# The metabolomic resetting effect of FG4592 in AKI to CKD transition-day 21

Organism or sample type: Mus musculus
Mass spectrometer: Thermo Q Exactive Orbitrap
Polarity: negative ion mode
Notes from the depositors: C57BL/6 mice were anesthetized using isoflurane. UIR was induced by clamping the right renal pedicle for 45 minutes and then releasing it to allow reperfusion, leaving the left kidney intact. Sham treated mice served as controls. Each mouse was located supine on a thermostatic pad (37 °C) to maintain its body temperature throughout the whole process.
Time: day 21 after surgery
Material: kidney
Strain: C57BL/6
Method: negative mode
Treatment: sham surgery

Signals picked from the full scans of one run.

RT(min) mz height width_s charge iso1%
13.46 200.029 1.3e5 125 - -
13.46 274.094 1.1e5 20 - -
13.46 506.326 1.1e5 20 - -
13.46 123.007 1.0e5 335 - -
13.46 353.214 9.5e4 9 - -
13.46 561.306 8.6e4 8 - -
13.46 165.066 7.7e4 20 - -
13.46 126.928 7.6e4 53 - -
13.46 456.183 7.5e4 8 - -
13.49 126.018 3.7e5 40 - -
13.49 112.998 3.1e5 48 - -
13.49 140.985 2.3e5 107 - -
13.49 394.263 1.5e5 22 - -
13.49 153.029 1.4e5 138 - -
13.49 180.841 1.1e5 26 - -
13.49 145.922 1.1e5 20 - -
13.51 461.099 5.1e5 39 1 32
13.51 315.254 4.1e5 11 - -
13.51 347.012 3.6e5 42 - -
13.51 525.115 2.9e5 28 - -
13.51 440.106 2.9e5 18 - -
13.51 94.003 2.3e5 105 - -
13.51 309.208 1.8e5 14 - -
13.51 616.363 1.6e5 12 - -
13.51 609.215 1.3e5 11 - -
13.51 636.352 1.2e5 29 - -
13.51 233.155 1.1e5 6 - -
13.51 161.035 7.4e4 31 - -
13.51 257.213 7.3e4 31 - -
13.51 329.234 6.9e4 37 - -
13.51 604.364 6.4e4 23 - -
13.51 662.406 6.1e4 26 - -
13.54 507.104 6.3e5 45 1 38
13.54 303.200 5.3e5 9 1 17
13.54 269.213 4.1e5 8 1 16
13.54 542.105 3.4e5 20 1 32
13.54 508.342 2.8e5 22 - -
13.54 524.094 2.7e5 25 - -
13.54 502.303 1.4e5 12 - -
13.54 586.328 1.4e5 20 - -
13.54 164.009 1.3e5 54 - -
13.54 585.353 1.1e5 26 - -
13.54 651.883 8.1e4 49 - -
13.54 85.173 7.6e4 22 - -
13.54 102.026 5.8e4 15 - -
13.56 148.043 5.8e5 20 - -
13.56 409.236 5.0e5 8 - -
13.56 558.334 1.9e5 18 - -
13.56 748.571 1.1e5 29 - -
13.56 592.363 9.8e4 9 - -
13.56 858.681 9.5e4 36 - -
13.56 540.077 9.0e4 51 - -
13.56 125.899 7.4e4 28 - -
13.56 877.579 7.0e4 32 - -
13.59 524.336 3.8e5 12 1 26
13.59 559.306 2.2e5 9 - -
13.59 356.281 1.7e5 6 - -
13.59 474.264 1.6e5 9 - -
13.59 640.294 9.0e4 20 - -
13.59 134.035 7.5e4 12 - -
13.59 164.057 7.3e4 31 - -
13.59 256.072 7.0e4 17 - -
13.59 171.138 6.7e4 9 - -
13.61 355.265 3.8e5 14 1 21
13.61 131.089 2.2e5 180 - -
13.61 486.149 1.2e5 31 - -
13.61 166.050 9.8e4 39 - -
13.61 331.268 7.5e4 31 - -
13.61 158.978 5.2e4 20 - -
13.61 173.045 4.7e4 14 - -
13.64 194.082 4.8e5 9 - -
13.64 492.319 4.0e5 14 1 33
13.64 539.076 1.9e5 51 - -
13.64 293.213 1.8e5 14 - -
13.64 509.345 8.8e4 18 - -
13.64 554.384 5.5e4 9 - -
13.64 153.867 5.5e4 19 - -
13.67 522.264 2.5e5 9 - -
13.67 777.550 6.6e4 31 - -
13.67 423.243 6.0e4 6 - -
13.67 149.023 5.8e4 17 - -
13.67 157.900 5.4e4 17 - -
13.67 825.550 5.1e4 25 - -
13.67 94.979 4.6e4 26 - -
13.69 371.067 4.0e5 8 - -
13.69 193.050 1.5e5 29 - -
13.69 289.088 1.5e5 6 - -
13.69 739.416 1.3e5 28 - -
13.69 862.581 1.2e5 32 - -
13.69 746.463 8.2e4 14 - -
13.69 164.034 6.8e4 26 - -
13.69 160.060 6.7e4 16 - -
13.69 162.048 5.1e4 9 - -
13.69 747.520 4.3e4 11 - -
13.72 375.186 1.3e5 19 - -
13.72 171.102 1.0e5 53 - -
13.72 118.964 5.7e4 15 - -
13.72 139.050 5.5e4 17 - -
13.74 653.303 5.3e5 5 - -
13.74 161.009 3.5e5 101 - -
